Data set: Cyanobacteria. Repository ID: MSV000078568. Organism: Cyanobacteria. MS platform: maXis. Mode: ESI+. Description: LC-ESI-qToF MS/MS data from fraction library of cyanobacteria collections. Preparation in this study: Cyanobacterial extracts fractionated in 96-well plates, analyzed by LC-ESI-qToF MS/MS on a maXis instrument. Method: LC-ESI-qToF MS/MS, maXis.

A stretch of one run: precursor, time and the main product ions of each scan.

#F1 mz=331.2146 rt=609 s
LESS ABUNDANT: 133.102, 148.044, 202.086, 241.158, 289.879, 329.115. ABUNDANT: 95.086, 107.964, 120.032, 129.989, 149.130, 221.217, 224.214, 289.157, 292.163, 329.185, 329.247.

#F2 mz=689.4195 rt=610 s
LESS ABUNDANT: 189.165, 221.235, 252.873, 253.117, 255.278, 281.948, 295.198, 429.326, 440.502, 512.219, 553.812, 686.374. ABUNDANT: 95.053, 226.952, 294.143, 345.915, 352.904, 418.933, 430.911, 505.861, 686.441, 687.455.

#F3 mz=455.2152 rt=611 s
LOW ABUNDANCE: 184.891, 189.016, 215.101, 271.321, 295.096, 301.143, 302.146, 303.146, 320.864, 371.154, 371.184, 372.224, 412.314, 415.270, 431.292, 452.317, 453.253. LESS ABUNDANT: 414.273. ABUNDANT: 413.267.

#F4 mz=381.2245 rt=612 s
LESS ABUNDANT: 105.075, 107.964, 149.021, 193.999, 226.940, 242.920, 245.078, 252.867, 301.137, 343.127, 363.165, 379.206, 379.272, 379.365. ABUNDANT: 158.964, 243.942, 315.168.

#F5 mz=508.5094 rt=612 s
LESS ABUNDANT: 133.084, 254.278. ABUNDANT: 122.097, 127.077, 158.967, 171.100, 197.119, 216.098, 232.132, 249.135, 258.253, 270.318, 290.161, 306.895, 381.187, 381.307, 427.283, 437.228, 439.151, 460.377, 474.328, 485.383.

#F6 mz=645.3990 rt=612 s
ABUNDANT: 158.985, 218.129, 218.753, 258.173, 282.892, 284.343, 286.312, 299.158, 320.867, 354.286, 367.177, 367.215, 372.174, 429.278, 437.339, 440.211, 471.140, 551.362, 600.419, 611.430, 642.440, 642.921.

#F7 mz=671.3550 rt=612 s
LESS ABUNDANT: 158.968, 162.136, 264.938, 284.271, 303.150, 333.247, 391.286, 485.343, 637.441, 668.612, 669.450. ABUNDANT: 147.120, 149.063, 152.189, 226.950, 229.116, 283.264, 539.379, 640.418, 667.426, 669.403, 669.626.

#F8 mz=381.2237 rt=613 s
LESS ABUNDANT: 130.157, 159.117, 191.143, 226.953, 335.294, 343.226, 363.201. ABUNDANT: 146.075, 158.967, 165.158, 169.946, 175.963, 184.892, 187.033, 211.115, 215.145, 241.901, 242.925, 269.208, 310.890, 379.224, 379.294.

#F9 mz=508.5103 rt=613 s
ABUNDANT: 129.985, 154.045, 155.067, 158.962, 174.940, 202.038, 256.300, 260.789, 270.325, 284.339, 289.930, 319.820, 331.972, 334.683, 371.167, 433.758, 438.228, 446.798, 472.120, 492.510, 506.331, 506.557.

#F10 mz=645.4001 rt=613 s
LESS ABUNDANT: 151.081, 163.106, 192.141, 199.143, 201.089, 246.134, 302.221, 332.172, 357.950, 371.173, 371.237, 389.328, 445.890, 525.437, 605.407, 641.417, 642.428, 642.948. ABUNDANT: 257.096, 352.901, 643.351, 643.391.

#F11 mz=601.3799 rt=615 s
LESS ABUNDANT: 107.968, 193.082, 225.043, 234.121, 275.153, 289.201, 290.173, 325.212, 327.257, 420.071, 432.002, 464.866, 482.729, 503.242, 504.989, 598.380. ABUNDANT: 209.030, 226.953, 362.927, 430.912, 599.286, 599.413.

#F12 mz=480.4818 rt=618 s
LESS ABUNDANT: 221.117, 232.129, 271.321, 306.179, 400.215, 439.143, 478.233. ABUNDANT: 97.109, 155.114, 190.070, 242.288, 256.303, 261.149, 329.180, 349.322, 413.259, 441.301, 445.740, 462.280, 465.511, 476.138, 478.786.

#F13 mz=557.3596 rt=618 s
LESS ABUNDANT: 117.092, 158.962, 226.949, 243.976, 258.180, 275.055, 283.263, 351.990, 352.895, 354.888, 357.154, 371.216, 409.281, 425.239, 430.330, 515.333, 524.872, 554.516, 554.879, 555.297, 555.463. ABUNDANT: 555.388.

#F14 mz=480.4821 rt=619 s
LESS ABUNDANT: 174.093, 316.168, 435.285. ABUNDANT: 188.053, 191.108, 242.285, 243.298, 247.141, 256.297, 272.138, 301.160, 315.154, 348.143, 371.161, 386.709, 400.212, 412.115, 413.266, 414.282, 439.267, 441.297, 442.296.

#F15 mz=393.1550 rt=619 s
LOW ABUNDANCE: 86.103, 114.133, 120.983, 150.025, 165.104, 167.034, 177.110, 189.053, 216.900, 230.116, 243.929, 314.920, 318.206, 390.255, 391.179, 391.249, 391.316, 391.376. LESS ABUNDANT: 390.307. ABUNDANT: 149.023.

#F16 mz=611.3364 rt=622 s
LESS ABUNDANT: 107.085, 128.959, 173.129, 174.932, 175.151, 592.402. ABUNDANT: 222.145, 226.948, 255.227, 273.124, 283.264, 343.145, 387.273, 472.125, 540.894, 576.405, 577.383, 607.510, 608.741, 608.938, 609.412, 609.489.

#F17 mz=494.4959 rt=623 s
LESS ABUNDANT: 59.945, 108.080, 193.088, 207.096, 224.095, 242.285, 268.301, 270.307, 271.318, 294.936, 300.978, 311.234, 355.650, 358.154, 428.275, 447.779, 455.153, 463.275, 492.412, 492.529. ABUNDANT: 226.951, 492.564.

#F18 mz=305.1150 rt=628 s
LESS ABUNDANT: 303.114. ABUNDANT: 91.059, 121.099, 158.965, 171.937, 212.234, 219.210, 230.244, 237.864, 249.239, 288.094, 303.155, 305.117.

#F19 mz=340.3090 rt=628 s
ABUNDANT: 135.001, 144.095, 170.994, 172.023, 241.066, 270.974, 271.125, 276.241, 299.172, 326.171.

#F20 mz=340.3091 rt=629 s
ABUNDANT: 193.161, 226.890, 270.978, 326.201.

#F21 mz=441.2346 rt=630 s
LESS ABUNDANT: 117.086, 122.095, 180.121, 197.924, 226.951, 241.128, 259.195, 265.963, 302.966, 306.894, 383.797, 392.007, 407.266, 409.233, 410.067, 421.334. ABUNDANT: 315.159, 371.165, 438.238, 438.497, 439.275, 439.354.

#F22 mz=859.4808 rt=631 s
LOW ABUNDANCE: 175.027, 216.113, 240.033, 242.921, 259.916, 315.148, 339.965, 381.073, 401.836, 425.391, 440.278, 442.009, 443.302, 467.282, 524.248, 589.030, 651.847, 719.863, 857.816. LESS ABUNDANT: 226.949, 442.300. ABUNDANT: 441.297.

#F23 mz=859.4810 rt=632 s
LOW ABUNDANCE: 158.143, 195.107, 216.921, 226.949, 228.965, 300.968, 315.160, 316.165, 317.927, 320.871, 424.833, 431.934, 443.305, 494.567, 538.828, 651.873, 668.437, 719.844, 771.869, 857.593. LESS ABUNDANT: 442.297. ABUNDANT: 441.296.

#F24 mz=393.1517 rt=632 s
LESS ABUNDANT: 153.035, 167.033, 172.112, 189.086, 215.032, 291.192, 312.992, 329.238, 359.350, 391.199, 391.334. ABUNDANT: 149.026, 285.038, 312.324, 325.080, 362.199, 390.249, 391.262.

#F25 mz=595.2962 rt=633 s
ABUNDANT: 148.980, 158.965, 173.078, 184.882, 210.108, 217.123, 226.951, 227.132, 270.974, 320.878, 321.874, 325.063, 357.139, 388.846, 401.404, 457.849, 527.314, 529.036, 548.894, 554.859, 593.339, 593.445.

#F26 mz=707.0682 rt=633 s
LESS ABUNDANT: 158.966, 236.883, 269.241, 276.846, 289.199, 308.681, 343.227, 362.934, 371.093, 382.667, 383.239, 411.180, 430.913, 431.084, 439.196, 442.327, 445.114, 568.969, 572.343, 624.411, 705.504. ABUNDANT: 226.952.

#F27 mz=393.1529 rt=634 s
LESS ABUNDANT: 158.965, 159.012, 167.034, 172.115, 204.143, 222.107, 224.066, 253.996, 331.354, 390.103, 390.191, 390.230, 391.152, 391.205, 391.322. ABUNDANT: 149.023.

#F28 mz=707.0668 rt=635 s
LESS ABUNDANT: 128.156, 165.024, 178.092, 265.159, 275.121, 300.965, 309.192, 419.323, 441.292, 445.123, 472.894, 507.131, 669.468, 687.688, 703.399, 703.486, 704.512, 705.432. ABUNDANT: 226.952, 362.928, 430.912, 705.492.

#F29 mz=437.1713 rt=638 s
LOW ABUNDANCE: 315.159. LESS ABUNDANT: 119.035, 128.017, 177.112, 226.957, 231.143, 232.986, 236.134, 323.166, 325.219, 328.839, 372.164, 375.270, 395.148, 434.766, 435.297. ABUNDANT: 434.289.

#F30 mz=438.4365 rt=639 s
ABUNDANT: 128.949, 167.140, 185.089, 214.256, 218.146, 233.974, 252.873, 255.124, 259.075, 288.934, 289.123, 315.153, 337.996, 355.931, 365.261, 369.200, 371.161, 372.170, 406.984, 434.807, 435.282, 436.228.

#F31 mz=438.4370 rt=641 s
ABUNDANT: 146.105, 171.216, 216.928, 228.074, 232.977, 242.285, 243.118, 275.212, 300.984, 308.113, 315.151, 339.846, 371.162, 372.953, 376.277, 396.138, 409.417, 435.296, 436.219, 436.320, 436.488, 436.795.

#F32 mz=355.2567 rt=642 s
LESS ABUNDANT: 150.094, 151.061, 178.115, 195.100, 213.144, 237.140, 283.186, 286.228, 288.923, 296.222, 303.309, 309.100, 336.261, 353.179, 353.298. ABUNDANT: 214.143, 227.157, 242.173, 284.222, 298.242, 353.255, 353.357.

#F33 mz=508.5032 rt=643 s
LOW ABUNDANCE: 109.099, 226.957, 232.980, 256.298, 303.205, 342.202, 353.907, 371.162, 401.679, 438.238, 439.150, 439.247, 443.304, 443.880, 450.065, 485.817, 505.346, 505.416, 506.308, 506.554. LESS ABUNDANT: 442.298. ABUNDANT: 441.296.

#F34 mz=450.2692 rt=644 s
LOW ABUNDANCE: 106.073, 107.967, 135.113, 149.018, 184.889, 261.197, 267.203, 293.962, 390.342, 401.301, 447.249, 447.329, 448.474. LESS ABUNDANT: 105.068, 149.112, 226.949, 243.941, 383.160, 413.269, 447.283, 447.763. ABUNDANT: 148.112.

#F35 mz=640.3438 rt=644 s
LESS ABUNDANT: 158.967, 197.974, 237.105, 284.292, 285.282, 313.173, 344.230, 398.300, 442.306, 471.111, 487.349, 503.181, 569.328, 571.319, 637.454, 637.964, 638.511, 638.599. ABUNDANT: 226.949, 283.261, 311.288, 637.365.

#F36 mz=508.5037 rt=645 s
LOW ABUNDANCE: 171.141, 197.151, 254.290, 259.126, 273.137, 311.199, 331.886, 333.210, 357.699, 371.157, 381.301, 437.273, 439.148, 443.307, 460.865, 505.362, 506.280, 506.390. LESS ABUNDANT: 226.961, 442.299, 471.095. ABUNDANT: 441.297.

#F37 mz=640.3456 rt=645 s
LESS ABUNDANT: 167.065, 178.096, 246.164, 255.239, 301.216, 304.169, 324.108, 399.214, 414.264, 419.314, 438.880, 507.132, 636.709, 638.472. ABUNDANT: 125.112, 150.135, 226.947, 281.190, 283.263, 311.290, 441.293, 638.606.

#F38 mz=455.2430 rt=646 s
LESS ABUNDANT: 121.105, 184.884, 353.291, 385.182, 408.388, 413.969, 452.298. ABUNDANT: 123.077, 175.018, 201.114, 204.088, 252.962, 305.170, 329.187, 339.991, 352.288, 377.175, 413.261, 414.270, 452.513, 453.220, 453.301.

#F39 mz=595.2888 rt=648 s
LESS ABUNDANT: 117.070, 165.014, 173.078, 178.054, 185.887, 284.295, 337.112, 353.137, 374.889, 458.944, 459.907, 463.042, 577.439, 581.510, 593.490. ABUNDANT: 254.144, 388.847, 441.293, 442.900, 525.288, 561.389, 593.399.

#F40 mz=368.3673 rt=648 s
LESS ABUNDANT: 366.135. ABUNDANT: 134.095, 156.950, 157.042, 175.949, 177.125, 181.083, 232.968, 244.093, 252.876, 297.981, 300.964, 324.322, 350.254, 352.251, 366.224, 366.307, 366.371.

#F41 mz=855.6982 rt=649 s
LOW ABUNDANCE: 150.130, 189.017, 232.984, 248.999, 329.230, 355.058, 362.935, 376.243, 434.298, 492.004, 573.443, 701.971, 722.529, 787.838, 852.562, 853.597, 853.674. LESS ABUNDANT: 226.952, 438.502, 439.514, 442.294. ABUNDANT: 441.295.

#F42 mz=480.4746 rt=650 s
LOW ABUNDANCE: 136.041, 149.094, 171.001, 209.036, 216.947, 259.111, 268.298, 275.880, 298.267, 329.256, 343.150, 343.222, 345.021, 353.298, 380.265, 412.747, 432.873, 440.302, 450.264, 477.313. LESS ABUNDANT: 442.298. ABUNDANT: 441.297.

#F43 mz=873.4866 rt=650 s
LOW ABUNDANCE: 158.963, 265.961, 302.966, 315.152, 337.131, 424.895, 430.906, 434.954, 438.493, 439.501, 441.018, 442.304, 494.555, 672.164, 741.876, 758.841, 801.013, 856.873. LESS ABUNDANT: 226.951, 456.317. ABUNDANT: 441.297, 455.308.

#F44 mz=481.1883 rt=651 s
LOW ABUNDANCE: 116.995, 214.131, 270.323, 313.264, 344.132, 371.158, 398.989, 411.116, 413.265, 439.270, 439.328, 441.363, 441.989, 442.304, 442.351, 443.303, 447.331, 465.445, 478.314, 479.242, 479.274. ABUNDANT: 441.298.

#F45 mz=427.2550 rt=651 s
LOW ABUNDANCE: 100.992, 158.965, 191.094, 224.009, 294.926, 303.116, 307.204, 312.293, 328.297, 343.136, 343.191, 345.077, 349.241, 351.237, 360.079, 362.930, 368.219, 390.304, 425.212. LESS ABUNDANT: 190.091. ABUNDANT: 189.092, 226.950.

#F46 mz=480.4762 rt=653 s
LOW ABUNDANCE: 130.157, 141.131, 150.028, 158.967, 211.110, 216.124, 226.940, 256.313, 257.304, 327.936, 379.912, 417.182, 437.249, 441.364, 460.281, 461.392, 478.324, 478.552. LESS ABUNDANT: 442.301, 443.304, 477.315. ABUNDANT: 441.297.

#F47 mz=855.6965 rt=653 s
LOW ABUNDANCE: 106.949, 158.963, 198.964, 226.985, 243.948, 247.977, 320.946, 359.229, 427.282, 439.507, 442.306, 455.314, 465.268, 488.819, 494.571, 495.568, 583.880, 851.657, 853.545. LESS ABUNDANT: 226.950, 438.503. ABUNDANT: 441.297.

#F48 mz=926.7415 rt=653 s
LOW ABUNDANCE: 158.964, 175.082, 226.949, 227.063, 299.919, 309.265, 326.309, 362.925, 430.909, 441.292, 458.404, 481.368, 496.576, 508.580, 509.580, 520.584, 522.306, 602.281, 674.484, 725.850. LESS ABUNDANT: 495.567. ABUNDANT: 494.565.

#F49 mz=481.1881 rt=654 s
LOW ABUNDANCE: 111.123, 133.086, 149.028, 150.026, 168.042, 197.079, 243.940, 256.297, 282.193, 303.150, 315.165, 320.872, 339.169, 345.229, 367.270, 395.712, 412.162, 413.266, 433.334, 479.343. LESS ABUNDANT: 442.300. ABUNDANT: 441.294.

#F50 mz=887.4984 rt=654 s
LOW ABUNDANCE: 158.964, 223.101, 315.159, 362.949, 419.103, 430.910, 441.296, 457.321, 469.308, 471.284, 495.563, 496.580, 519.917, 576.532, 589.902, 597.427, 605.915, 719.852. LESS ABUNDANT: 226.954, 456.317, 494.562. ABUNDANT: 455.313.

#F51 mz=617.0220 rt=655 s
LESS ABUNDANT: 143.103, 183.100, 195.101, 234.134, 281.101, 297.090, 298.087, 300.070, 301.058, 485.355, 529.004, 542.421, 613.442, 613.552, 615.505. ABUNDANT: 224.060, 283.050, 302.059, 357.066, 613.341, 614.341, 615.468.

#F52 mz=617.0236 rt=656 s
LESS ABUNDANT: 223.061, 225.040, 281.055, 283.044, 297.086, 299.080, 300.069, 301.060, 303.186, 311.922, 356.072, 359.072, 532.338, 555.307, 614.345, 614.633, 615.326. ABUNDANT: 226.950, 298.083, 355.068, 357.066, 615.466.

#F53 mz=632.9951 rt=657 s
LOW ABUNDANCE: 121.105, 130.948, 228.960, 258.160, 259.137, 279.160, 294.940, 295.149, 299.154, 300.165, 362.993, 400.267, 456.830, 498.905, 566.881, 569.310. LESS ABUNDANT: 158.965, 362.928, 430.915, 630.097, 631.446. ABUNDANT: 226.951.

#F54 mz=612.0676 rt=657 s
LESS ABUNDANT: 207.035, 213.116, 223.065, 225.044, 266.998, 281.050, 282.053, 283.043, 284.273, 285.012, 298.083, 301.058, 357.063, 362.925, 371.101, 373.079, 609.447, 610.401, 610.564. ABUNDANT: 297.082, 299.063, 355.069.

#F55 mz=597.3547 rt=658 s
LOW ABUNDANCE: 207.030, 294.937, 311.934, 341.208, 357.069, 362.923, 375.081, 527.024, 594.429, 595.286. LESS ABUNDANT: 223.062, 226.951, 281.052, 282.055, 297.082, 298.081, 299.063, 355.070, 356.065, 579.436, 594.656. ABUNDANT: 595.385.

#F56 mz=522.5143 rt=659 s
LOW ABUNDANCE: 115.117, 129.987, 254.916, 269.303, 282.330, 320.882, 328.961, 421.932, 453.171, 485.356, 519.278. LESS ABUNDANT: 133.167, 184.888, 272.195, 371.155, 456.314, 456.847, 488.328, 515.842, 520.149, 520.579. ABUNDANT: 455.313.

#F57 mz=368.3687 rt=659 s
LESS ABUNDANT: 184.889. ABUNDANT: 130.989, 142.083, 151.083, 158.992, 207.219, 213.119, 301.977, 326.033, 327.155, 329.181, 350.272, 352.279, 365.267, 366.104, 366.278, 366.390.

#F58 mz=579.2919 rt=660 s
LOW ABUNDANCE: 109.102, 235.168, 279.226, 282.274, 282.319, 285.173, 300.158, 326.116, 327.212, 379.944, 447.938, 493.354, 513.399, 575.397. LESS ABUNDANT: 226.949, 243.942, 326.218, 441.286, 493.575, 576.388, 577.390. ABUNDANT: 325.214.

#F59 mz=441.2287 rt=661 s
LOW ABUNDANCE: 113.944, 137.094, 158.963, 182.087, 189.018, 207.030, 234.902, 265.237, 304.257, 315.160, 317.079, 371.166, 376.233, 398.115, 406.722, 438.234, 438.798, 439.146, 439.242, 439.287. ABUNDANT: 438.502, 439.507.

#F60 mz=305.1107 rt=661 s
ABUNDANT: 173.105, 259.201, 302.126, 303.148, 305.110.

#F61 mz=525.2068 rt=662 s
LOW ABUNDANCE: 130.989, 248.962, 252.862, 272.191, 350.242, 447.314. LESS ABUNDANT: 147.961, 185.892, 254.290, 320.863, 321.885, 339.188, 366.401, 454.498, 455.504, 457.336, 481.371, 522.834, 523.276. ABUNDANT: 455.310, 522.595, 523.600.

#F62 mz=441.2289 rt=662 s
LOW ABUNDANCE: 146.103, 150.133, 217.184, 261.120, 271.013, 273.098, 282.239, 315.157, 316.158, 326.830, 366.171, 371.164, 392.997, 399.372, 432.778, 437.223, 438.236, 439.238, 439.278, 439.349. ABUNDANT: 438.502, 439.505.

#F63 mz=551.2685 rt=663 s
LESS ABUNDANT: 123.115, 167.104, 172.116, 226.953, 227.954, 234.786, 243.945, 251.045, 298.350, 356.898, 417.735, 431.256, 441.296, 482.251, 485.362, 518.341, 525.297, 549.387, 549.443. ABUNDANT: 130.156, 282.319, 481.262.
